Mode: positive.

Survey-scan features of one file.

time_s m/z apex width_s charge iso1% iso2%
562 245.856 3.0e0 4 - - -
563 101.076 8.9e0 2 - - -
563 124.959 6.4e0 5 - - -
563 102.036 4.1e0 3 - - -
563 160.980 4.1e0 5 - - -
564 111.526 2.0e1 4 - - -
564 184.993 1.5e1 5 - - -
564 137.988 6.1e0 4 - - -
565 115.969 1.9e1 6 - - -
565 125.969 5.1e0 5 - - -
565 166.981 3.0e0 3 - - -
566 213.902 4.1e0 4 - - -
567 241.887 2.0e1 3 - - -
567 130.017 8.1e0 5 - - -
568 139.995 1.7e1 6 - - -
568 154.993 1.6e1 6 - - -
568 112.964 1.4e1 6 - - -
568 117.940 7.1e0 6 - - -
568 143.963 2.0e1 6 - - -
568 124.964 4.1e0 4 - - -
569 159.968 1.2e1 6 - - -
569 130.012 9.1e0 5 - - -
569 149.955 5.2e0 3 - - -
569 184.992 1.3e1 3 - - -
570 115.967 1.8e1 7 - - -
571 112.520 1.0e1 6 - - -
571 126.957 6.1e0 8 - - -
571 113.018 1.1e1 3 - - -
571 167.996 4.1e0 5 - - -
572 111.984 1.7e1 9 - - -
572 243.892 5.1e0 3 - - -
572 131.984 4.1e0 3 - - -
572 258.900 1.2e1 8 - - -
572 158.008 1.1e1 4 - - -
572 114.973 9.1e0 6 - - -
573 208.949 7.1e0 5 - - -
573 160.981 4.1e0 5 - - -
574 125.983 3.2e0 4 - - -
575 110.524 6.1e0 5 - - -
576 171.144 5.1e0 4 - - -
576 204.988 3.0e0 4 - - -
576 137.988 8.1e0 6 - - -
576 275.898 4.1e0 4 - - -
576 127.966 3.0e0 4 - - -
577 158.005 1.3e1 4 - - -
577 102.014 6.8e0 2 - - -
577 112.108 5.1e0 4 - - -
578 143.963 1.7e1 4 - - -
578 102.130 4.1e0 6 - - -
579 111.522 1.8e1 28 - - -
579 154.999 1.4e1 4 - - -
580 101.512 5.1e0 5 - - -
580 144.976 3.0e0 5 - - -
581 275.206 7.1e0 4 - - -
581 137.968 4.1e0 6 - - -
581 110.526 3.0e0 4 - - -
582 114.972 1.2e1 9 - - -
582 154.990 1.4e1 4 - - -
583 101.068 3.5e0 5 - - -
583 147.966 1.0e1 4 - - -
584 140.999 1.0e1 6 - - -
584 304.905 3.0e0 5 - - -
585 186.960 3.6e1 3 - - -
585 130.011 8.4e0 6 - - -
585 124.957 3.0e0 5 - - -
586 154.995 2.0e1 9 - - -
586 204.973 4.1e0 6 - - -
587 112.524 1.0e1 4 - - -
587 138.981 9.1e0 6 - - -
589 117.964 1.1e1 7 - - -
589 100.511 2.6e1 23 - - -
589 101.011 5.1e0 4 - - -
590 126.958 8.3e0 5 - - -
591 241.888 2.0e1 7 - - -
591 100.014 7.1e0 10 - - -
591 101.015 5.1e0 4 - - -
591 143.963 1.5e1 6 - - -
591 102.038 5.1e0 7 - - -
592 139.995 2.9e1 7 - - -
592 169.979 1.4e1 7 - - -
593 115.968 2.0e1 13 - - -
593 184.988 1.4e1 3 - - -
593 142.960 5.1e0 3 - - -
594 145.932 1.0e1 4 - - -
594 139.990 2.1e1 9 - - -
594 165.987 6.4e0 5 - - -
595 183.079 1.5e1 6 - - -
595 172.000 7.1e0 4 - - -
596 128.955 4.1e1 27 - - -
596 241.894 2.1e1 11 - - -
596 112.956 1.0e1 9 - - -
596 109.020 4.1e0 5 - - -
596 119.087 6.1e0 2 - - -
596 102.126 5.1e0 6 - - -
596 147.976 5.1e0 6 - - -
598 126.968 5.1e0 4 - - -
598 141.001 1.2e1 5 - - -
598 112.956 1.0e1 9 - - -
598 142.995 6.1e0 6 - - -
599 113.020 1.3e1 9 - - -
599 100.952 3.9e0 6 - - -
599 153.990 7.1e0 5 - - -
600 110.525 5.1e0 5 - - -
600 129.960 4.1e0 4 - - -
601 101.074 8.1e0 4 - - -
601 183.086 8.1e0 4 - - -
602 158.009 1.7e1 6 - - -
602 154.997 1.5e1 5 - - -
602 101.008 4.1e0 5 - - -
603 130.968 3.7e1 6 - - -
603 114.974 6.7e0 6 - - -
603 260.906 4.6e0 4 - - -
604 156.963 6.9e0 8 - - -
604 102.129 5.1e0 3 - - -
605 100.014 7.0e0 2 - - -
605 117.973 4.1e0 4 - - -
605 184.993 2.0e1 3 - - -
605 110.520 5.1e0 4 - - -
606 360.323 1.0e1 4 - - -
606 171.996 9.1e0 4 - - -
606 111.523 1.9e1 20 - - -
606 113.017 1.2e1 14 - - -
607 112.518 1.6e1 4 - - -
607 111.986 1.9e1 17 - - -
608 110.020 3.6e1 20 - - -
608 126.960 5.1e0 7 - - -
609 258.890 1.1e1 6 - - -
609 367.150 2.0e1 7 - - -
609 154.993 1.7e1 6 - - -
609 140.996 1.4e1 6 - - -
609 130.014 8.1e0 6 - - -
609 149.949 7.1e0 4 - - -
609 101.511 5.1e0 6 - - -
610 139.994 3.1e1 22 - - -
610 497.319 2.8e1 13 - - -
610 137.978 5.1e0 3 - - -
610 354.275 1.6e1 5 - - -
611 659.367 3.8e1 4 - - -
611 694.409 3.4e1 6 - - -
611 337.240 1.9e1 10 - - -
611 101.069 8.1e0 4 - - -
611 171.993 6.9e0 3 - - -
611 117.966 5.2e0 5 - - -
611 358.167 3.0e0 4 - - -
611 346.307 2.7e1 5 - - -
611 115.973 1.6e1 8 - - -
611 468.329 3.0e0 2 - - -
612 143.960 1.5e1 5 - - -
612 677.386 1.2e1 8 - - -
612 261.230 1.2e1 3 - - -
612 100.017 7.2e0 5 - - -
612 338.248 6.1e0 3 - - -
612 229.138 4.1e0 2 - - -
613 182.963 8.4e0 4 - - -
613 243.890 7.1e0 2 - - -
613 101.508 5.1e0 6 - - -
613 163.993 5.1e0 5 - - -
613 160.976 3.0e0 6 - - -
614 695.416 1.3e1 5 - - -
615 140.993 1.3e1 6 - - -
615 145.937 1.2e1 6 - - -
615 153.992 6.1e0 5 - - -
615 297.108 3.0e0 7 - - -
616 111.983 2.3e1 8 - - -
616 130.011 9.1e0 4 - - -
616 101.072 7.1e0 5 - - -
616 699.374 2.3e1 4 - - -
616 346.297 1.4e1 5 - - -
617 125.966 4.1e0 3 - - -
617 477.289 2.5e1 8 - - -
617 154.998 1.5e1 7 - - -
618 354.281 1.5e1 6 - - -
618 101.075 1.0e1 4 - - -
618 112.521 1.4e1 4 - - -
618 182.989 9.0e0 5 - - -
618 124.963 5.1e0 3 - - -
618 182.190 4.1e0 5 - - -
619 346.302 1.4e1 4 - - -
619 117.966 9.1e0 6 - - -
619 101.513 6.1e0 4 - - -
619 184.983 1.3e1 4 - - -
619 660.347 9.1e0 7 - - -
620 694.421 2.2e1 5 - - -
620 199.989 7.1e0 6 - - -
620 618.245 6.1e0 5 - - -
620 223.999 5.1e0 4 - - -
620 404.343 3.0e0 5 - - -
620 157.034 3.0e0 5 - - -
621 346.314 1.2e1 4 - - -
621 492.275 1.9e1 5 - - -
621 146.994 4.0e0 7 - - -
622 367.149 2.2e1 7 - - -
622 522.262 5.1e0 3 - - -
622 245.890 3.0e0 4 - - -
622 128.953 4.1e1 8 - - -
622 169.985 1.2e1 3 - - -
622 100.011 7.1e0 6 - - -
623 141.000 1.3e1 6 - - -
623 115.969 1.7e1 9 - - -
623 154.996 1.2e1 4 - - -
624 145.956 1.4e1 5 - - -
624 102.037 4.1e0 5 - - -
624 101.967 3.0e0 6 - - -
624 121.099 3.0e0 4 - - -
624 130.010 8.1e0 4 - - -
625 109.023 4.1e0 2 - - -
625 101.071 4.1e0 3 - - -
625 156.985 1.4e1 3 - - -
625 112.955 7.1e0 7 - - -
626 617.262 9.1e0 3 - - -
626 229.146 6.1e0 6 - - -
626 256.935 3.0e0 5 - - -
626 367.155 3.5e1 9 - - -
626 497.321 3.1e1 8 - - -
627 128.957 4.1e1 25 - - -
627 145.951 1.2e1 5 - - -
627 261.228 3.5e1 4 - - -
627 571.252 1.5e1 4 - - -
627 112.520 1.3e1 7 - - -
627 243.212 9.1e0 3 - - -
627 171.155 4.2e0 8 - - -
627 596.262 3.0e0 4 - - -
628 186.961 4.1e1 13 - - -
628 143.965 2.1e1 10 - - -
628 110.520 6.1e0 2 - - -
629 110.019 3.7e1 17 - - -
629 139.990 2.7e1 11 - - -
629 111.522 2.2e1 23 - - -
629 677.380 1.2e1 5 - - -
629 111.983 1.1e1 4 - - -
629 700.378 1.8e1 3 - - -
629 101.078 6.2e0 4 - - -
630 159.974 8.5e0 4 - - -
630 156.997 7.2e0 4 - - -
630 101.014 4.1e0 6 - - -
631 112.960 9.1e0 4 - - -
631 109.023 3.0e0 5 - - -
631 368.642 4.1e0 5 - - -
632 243.890 8.8e0 4 - - -
632 149.035 6.1e0 4 - - -
632 113.016 1.1e1 2 - - -
632 114.979 1.0e1 3 - - -
632 101.070 6.1e0 4 - - -
633 368.148 1.2e1 5 - - -
633 171.160 3.0e0 5 - - -
633 694.406 3.6e1 4 - - -
633 101.509 5.1e0 6 - - -
633 182.191 3.0e0 4 - - -
633 649.207 3.0e0 3 - - -
633 109.523 3.0e0 4 - - -
634 154.990 1.5e1 9 - - -
634 145.946 1.4e1 4 - - -
634 287.624 6.1e0 4 - - -
634 102.128 4.1e0 7 - - -
634 109.105 3.0e0 6 - - -
634 458.254 6.1e0 7 - - -
635 335.266 3.7e1 7 - - -
635 730.303 2.6e1 3 - - -
635 102.037 4.1e0 5 - - -
635 521.796 3.0e0 4 - - -
635 112.517 1.2e1 6 - - -
635 577.298 8.1e0 4 - - -
635 201.022 4.1e0 4 - - -
636 130.973 2.6e1 5 - - -
636 453.249 9.1e0 4 - - -
636 415.224 4.1e0 5 - - -
636 139.987 2.2e1 7 - - -
636 101.014 4.1e0 5 - - -
637 139.992 3.2e1 9 - - -
637 165.992 1.0e1 12 - - -
637 101.509 5.1e0 6 - - -
638 105.960 4.1e0 5 - - -
639 100.510 3.1e1 55 - - -
639 112.963 1.2e1 2 - - -
639 520.746 5.1e0 5 - - -
639 129.951 4.1e0 4 - - -
639 521.305 1.6e1 4 - - -
639 169.982 1.5e1 6 - - -
640 130.969 3.6e1 14 - - -
640 158.006 1.5e1 12 - - -
640 366.164 5.1e0 4 - - -
640 117.960 8.1e0 4 - - -
641 694.416 2.9e1 5 - - -
641 293.218 4.1e0 7 - - -
641 100.082 3.0e0 6 - - -
641 500.299 3.0e0 4 - - -
641 144.988 7.2e0 2 - - -
641 468.315 6.1e0 3 - - -
641 469.139 3.0e0 4 - - -
642 335.259 2.5e1 8 - - -
642 492.280 2.1e1 5 - - -
642 699.368 2.9e1 4 - - -
642 112.521 1.3e1 10 - - -
642 101.072 8.1e0 6 - - -
643 695.409 7.6e0 5 - - -
643 140.960 7.1e0 2 - - -
643 149.927 3.0e0 5 - - -
643 149.021 3.0e0 6 - - -
644 130.007 7.4e0 3 - - -
645 111.523 2.1e1 5 - - -
645 182.976 1.5e1 8 - - -
645 139.024 4.1e0 5 - - -
645 101.507 7.4e0 7 - - -
646 521.270 9.1e0 5 - - -
646 355.301 3.0e0 5 - - -
646 130.972 3.1e1 14 - - -
646 313.920 4.1e0 5 - - -
647 700.368 1.0e1 5 - - -
647 117.941 4.6e0 4 - - -
647 111.520 1.7e1 3 - - -
648 694.410 2.4e1 6 - - -
648 117.960 7.2e0 5 - - -
648 309.205 6.1e0 3 - - -
648 102.128 5.1e0 2 - - -
649 115.968 1.9e1 9 - - -
649 113.019 1.5e1 5 - - -
650 186.961 2.9e1 5 - - -
650 143.961 1.8e1 6 - - -
650 165.988 8.1e0 4 - - -
650 146.983 4.1e0 5 - - -
651 111.525 1.9e1 6 - - -
651 102.035 5.8e0 3 - - -
651 130.014 8.2e0 7 - - -
651 578.308 4.1e0 4 - - -
652 208.951 4.1e0 7 - - -
652 178.979 4.1e0 3 - - -
652 159.972 9.1e0 6 - - -
653 100.011 7.1e0 5 - - -
653 186.966 4.1e1 3 - - -
653 111.522 2.2e1 5 - - -
653 112.523 1.2e1 4 - - -
653 185.984 5.1e0 3 - - -
654 278.226 2.2e1 13 - - -
654 101.969 4.1e0 2 - - -
654 108.959 3.0e0 3 - - -
655 128.956 3.1e1 10 - - -
655 143.962 2.0e1 8 - - -
655 158.008 1.5e1 7 - - -
656 139.992 3.2e1 24 - - -
656 154.992 1.6e1 3 - - -
656 243.893 8.1e0 5 - - -
656 391.292 4.1e0 5 - - -
656 113.017 1.3e1 16 - - -
657 558.184 2.2e1 3 - - -
657 561.173 1.0e1 6 - - -
657 110.519 5.1e0 13 - - -
657 604.202 4.1e0 5 - - -
657 573.260 3.0e0 4 - - -
658 182.984 1.5e1 5 - - -
658 154.998 1.4e1 3 - - -
658 154.968 7.1e0 4 - - -
658 562.168 4.1e0 5 - - -
658 556.185 3.0e0 3 - - -
659 153.991 1.2e1 3 - - -
659 156.990 5.2e0 3 - - -
659 113.966 3.8e1 4 - - -
659 467.135 6.1e0 5 - - -
659 101.507 5.1e0 4 - - -
660 111.983 1.3e1 4 - - -
660 147.958 6.1e0 3 - - -
660 600.195 3.0e0 6 - - -
660 100.012 8.1e0 6 - - -
661 101.072 1.4e1 8 - - -
661 130.015 7.1e0 7 - - -
661 451.099 3.0e0 3 - - -
662 505.258 3.5e1 2 - - -
662 131.980 5.1e0 5 - - -
662 102.034 4.1e0 4 - - -
663 140.998 1.8e1 9 - - -
663 335.253 8.1e0 5 - - -
663 114.020 5.5e0 6 - - -
663 159.968 8.1e0 3 - - -
663 489.141 4.1e0 4 - - -
664 115.967 2.6e1 37 - - -
664 313.887 4.1e0 4 - - -
664 128.954 3.1e1 14 - - -
664 143.967 1.9e1 4 - - -
665 241.885 1.6e1 3 - - -
665 480.313 1.4e1 7 - - -
666 114.977 7.7e0 3 - - -
666 487.247 3.1e1 5 - - -
666 337.179 5.1e0 4 - - -
667 154.993 1.0e1 6 - - -
667 258.895 1.0e1 5 - - -
667 130.009 7.1e0 4 - - -
667 520.065 6.1e0 5 - - -
668 184.988 2.5e1 15 - - -
668 101.017 5.1e0 13 - - -
668 102.132 4.1e0 6 - - -
669 505.255 3.5e1 3 - - -
669 633.212 2.4e1 10 - - -
669 101.508 5.1e0 6 - - -
670 635.220 2.8e1 8 - - -
670 561.280 1.8e1 9 - - -
670 113.020 1.6e1 3 - - -
670 145.929 9.1e0 4 - - -
670 100.508 2.4e1 3 - - -
670 159.972 9.8e0 7 - - -
670 542.337 7.5e0 5 - - -
670 489.167 3.2e0 5 - - -
